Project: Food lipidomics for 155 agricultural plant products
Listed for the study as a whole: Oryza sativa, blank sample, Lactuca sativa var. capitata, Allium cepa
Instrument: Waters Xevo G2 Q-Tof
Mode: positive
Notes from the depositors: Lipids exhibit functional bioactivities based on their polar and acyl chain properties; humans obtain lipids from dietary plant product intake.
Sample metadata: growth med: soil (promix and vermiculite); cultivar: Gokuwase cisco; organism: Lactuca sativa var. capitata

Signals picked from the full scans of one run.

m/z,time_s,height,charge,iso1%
316.3223,83,5.2e2,-,-
182.9813,83,4.8e2,-,-
476.2850,84,2.8e2,-,-
196.9981,84,5.3e2,-,-
619.4420,85,3.7e2,-,-
999.3024,85,9.7e2,-,-
190.9526,85,5.0e2,-,-
190.9624,85,4.0e2,-,-
182.9858,85,3.8e2,-,-
1000.8026,85,3.4e2,-,-
1000.3133,85,1.2e3,-,-
181.1210,85,4.0e2,-,-
1332.7559,85,3.6e2,-,-
617.4202,85,3.1e2,-,-
1000.3009,85,1.2e3,-,-
1333.0716,85,5.0e2,-,-
615.4074,85,3.4e2,-,-
999.3179,86,9.0e2,-,-
171.1513,86,5.5e2,-,-
118.0857,86,3.1e2,-,-
1003.5578,86,3.5e2,-,-
190.9571,87,7.7e2,-,-
144.9821,87,4.8e2,-,-
600.4052,88,5.6e2,-,-
149.0180,88,3.3e2,-,-
600.4139,88,7.8e2,-,-
617.4211,88,5.3e2,-,-
277.2238,88,4.4e2,-,-
311.2609,88,3.4e2,-,-
411.2826,89,5.1e2,-,-
319.3051,89,7.9e2,-,-
498.3156,89,6.2e2,-,-
553.2715,89,6.1e2,-,-
190.9617,89,5.9e2,-,-
718.4633,89,2.9e2,-,-
221.1532,89,7.7e2,-,-
279.1605,89,3.0e2,-,-
546.3596,89,6.8e2,-,-
498.3234,89,6.1e2,-,-
170.1306,89,5.6e2,-,-
355.2814,89,3.3e2,-,-
221.1580,90,1.2e3,-,-
391.2598,90,6.2e2,-,-
199.1723,90,3.4e2,-,-
149.9311,90,9.0e2,-,-
752.4720,90,8.0e2,-,-
155.9690,90,4.4e2,-,-
146.9794,90,3.6e2,-,-
129.0993,90,2.9e2,-,-
515.3143,90,6.0e2,-,-
574.3995,90,5.6e2,-,-
534.3504,90,4.0e2,-,-
516.3232,90,3.5e2,-,-
696.4044,90,3.5e2,-,-
600.4200,91,5.1e2,-,-
553.2791,91,4.7e2,-,-
188.9587,91,7.6e2,-,-
498.2959,91,5.1e2,-,-
209.1518,91,3.4e2,-,-
602.4272,91,4.6e2,-,-
617.4239,91,4.5e2,-,-
623.2284,91,3.1e2,-,-
996.0712,91,6.5e2,-,-
171.1451,92,6.3e2,-,-
391.2673,92,4.0e2,-,-
615.3983,92,3.9e2,1,54
995.5618,92,1.3e3,-,-
574.3907,92,6.2e2,-,-
995.3179,92,5.2e2,-,-
534.3542,93,4.3e2,-,-
334.1924,93,2.8e2,-,-
335.2557,93,1.2e3,-,-
601.4246,93,1.2e3,-,-
602.4389,93,4.2e2,-,-
243.2120,93,4.0e2,-,-
199.1656,93,2.8e2,-,-
996.3161,93,6.9e2,-,-
243.1999,93,4.9e2,-,-
533.3527,94,1.6e3,-,-
197.0008,94,5.5e2,-,-
149.0209,94,5.1e2,-,-
147.9304,94,1.1e3,-,-
996.5627,94,6.5e2,-,-
171.1495,94,4.0e2,-,-
623.2253,94,2.9e2,-,-
995.7847,95,8.3e2,-,-
633.4202,95,5.4e2,-,-
1051.6103,95,2.9e2,-,-
181.1212,95,7.7e2,-,-
546.3675,96,1.5e3,-,-
599.4006,96,4.8e2,-,-
615.4067,96,4.2e2,-,-
573.3879,96,4.0e2,-,-
546.3549,96,5.9e2,-,-
521.3477,96,1.2e3,1,22
586.4271,96,4.4e2,-,-
553.2689,96,4.1e2,-,-
301.2221,96,4.0e2,-,-
616.3998,96,3.1e2,-,-
601.4271,97,1.5e3,-,-
170.1277,97,8.2e2,-,-
634.4091,97,5.3e2,-,-
169.1268,97,2.8e2,-,-
479.2906,97,4.2e2,-,-
618.4187,98,1.0e3,-,-
618.4384,98,7.9e2,-,-
149.9301,98,7.3e2,-,-
284.3312,98,4.0e2,-,-
329.1609,98,3.4e2,-,-
190.9578,99,8.2e2,-,-
616.4188,99,3.7e2,-,-
144.9845,99,3.3e2,-,-
423.2787,99,2.8e2,-,-
147.9312,99,9.8e2,-,-
188.9573,99,9.1e2,-,-
404.2456,99,3.6e2,-,-
147.9259,99,5.7e2,-,-
199.1716,100,3.9e2,-,-
600.4225,100,4.7e2,-,-
144.9794,100,2.8e2,-,-
952.3043,100,4.5e2,-,-
182.9864,100,4.3e2,-,-
602.4390,101,7.2e2,-,-
585.4317,101,4.4e2,-,-
149.0239,101,3.4e2,-,-
617.3944,101,6.5e2,-,-
952.0534,101,6.2e2,2,63
219.1751,101,3.8e2,-,-
272.2599,101,5.0e2,-,-
149.0198,101,3.8e2,-,-
199.1674,101,3.5e2,-,-
149.9324,101,8.4e2,-,-
952.8087,101,3.5e2,-,-
171.1466,101,3.3e2,-,-
1269.0674,101,3.3e2,-,-
602.4310,102,7.0e2,1,25
190.9583,102,7.6e2,-,-
988.8272,102,5.4e2,-,-
391.2722,102,4.5e2,-,-
197.0027,102,3.7e2,-,-
304.2990,102,8.3e2,1,31
228.2304,102,8.0e2,-,-
302.3028,103,4.9e2,-,-
951.5548,103,4.1e2,-,-
144.9831,103,2.8e2,-,-
228.2343,103,1.0e3,-,-
585.4372,103,4.9e2,-,-
538.3603,103,4.8e2,-,-
167.1073,103,3.2e2,-,-
615.4026,103,7.9e2,-,-
170.1322,103,4.8e2,-,-
951.8071,103,3.2e2,2,183
615.4107,103,9.9e2,-,-
304.3067,103,7.3e2,-,-
171.1512,103,3.5e2,-,-
989.7881,103,3.5e2,-,-
629.4377,103,2.9e2,-,-
989.5512,104,8.0e2,-,-
410.2830,104,5.8e2,-,-
326.3740,104,5.0e2,-,-
597.4012,104,4.0e2,-,-
619.4424,104,1.2e3,1,40
989.0673,104,7.8e2,-,-
408.2562,104,7.6e2,-,-
478.2934,104,6.7e2,-,-
617.4161,104,6.3e2,-,-
989.3110,105,1.3e3,-,-
633.4161,105,1.1e3,-,-
616.4105,105,6.3e2,-,-
672.4154,105,3.3e2,-,-
221.1533,105,4.4e2,-,-
860.5126,105,2.9e2,-,-
634.4259,105,8.0e2,-,-
199.1675,105,3.8e2,-,-
988.8262,105,3.2e2,-,-
274.1632,105,1.0e3,-,-
201.1845,105,7.3e2,-,-
855.5467,105,5.6e2,1,62
634.4159,105,5.2e2,-,-
368.1456,105,4.3e2,-,-
149.9350,105,4.0e2,-,-
658.3673,105,3.9e2,-,-
183.1745,105,3.4e2,-,-
201.1885,106,9.7e2,-,-
273.2081,106,9.2e2,-,-
659.3737,106,6.0e2,-,-
658.3786,106,5.7e2,-,-
849.4960,106,5.3e2,-,-
170.1298,106,4.7e2,-,-
848.5041,106,7.6e2,-,-
584.4204,106,6.0e2,-,-
226.1597,106,4.7e2,-,-
872.5396,106,4.4e2,-,-
291.2433,106,4.1e2,-,-
367.2602,106,3.6e2,-,-
599.3945,107,8.2e2,-,-
518.3329,107,6.2e2,-,-
518.3548,107,5.4e2,-,-
548.3755,107,4.0e2,-,-
509.2775,107,3.2e2,-,-
